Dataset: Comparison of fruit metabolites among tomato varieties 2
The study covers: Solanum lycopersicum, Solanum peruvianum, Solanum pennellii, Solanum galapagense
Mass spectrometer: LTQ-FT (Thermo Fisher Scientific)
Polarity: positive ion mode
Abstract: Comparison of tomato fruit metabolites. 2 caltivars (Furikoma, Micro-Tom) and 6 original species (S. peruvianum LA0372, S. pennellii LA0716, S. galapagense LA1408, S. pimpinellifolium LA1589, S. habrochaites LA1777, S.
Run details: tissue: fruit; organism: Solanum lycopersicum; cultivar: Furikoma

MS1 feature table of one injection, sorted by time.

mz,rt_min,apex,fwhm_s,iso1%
249.206,33.31,3.0e4,16,-
788.544,33.31,1.7e4,180,-
546.278,33.31,7.9e3,30,-
730.538,33.34,9.4e3,65,-
377.889,33.34,4.7e3,18,-
786.529,33.34,4.6e3,12,-
819.415,33.38,6.9e3,24,-
309.998,33.41,1.8e4,86,-
789.548,33.41,6.6e3,65,-
612.208,33.45,7.3e3,33,-
609.239,33.45,6.0e3,8,-
540.604,33.48,2.1e4,181,-
343.266,33.48,4.7e3,10,-
308.001,33.51,1.6e4,113,-
269.812,33.51,7.7e3,14,-
1139.614,33.51,6.8e3,18,-
381.036,33.54,2.1e4,16,-
359.751,33.54,1.3e4,12,-
812.418,33.54,1.0e4,30,-
415.198,33.54,9.8e3,38,-
198.185,33.54,9.7e3,30,-
1119.693,33.54,8.7e3,14,-
345.282,33.54,6.3e3,10,-
609.240,33.58,5.8e3,12,-
143.118,33.61,9.5e3,28,-
207.159,33.61,7.8e3,24,-
311.995,33.61,5.8e3,10,-
835.533,33.64,9.3e3,34,-
1124.645,33.64,5.4e3,14,-
378.041,33.68,3.0e4,8,-
280.248,33.68,1.4e4,16,-
469.347,33.68,7.7e3,45,-
540.955,33.68,5.8e3,28,-
1102.664,33.71,6.9e3,61,-
271.188,33.75,2.0e4,24,-
540.939,33.75,1.7e4,146,-
239.212,33.75,1.7e4,186,-
391.285,33.75,7.3e3,14,-
469.354,33.78,3.5e4,68,-
553.262,33.78,4.3e3,12,-
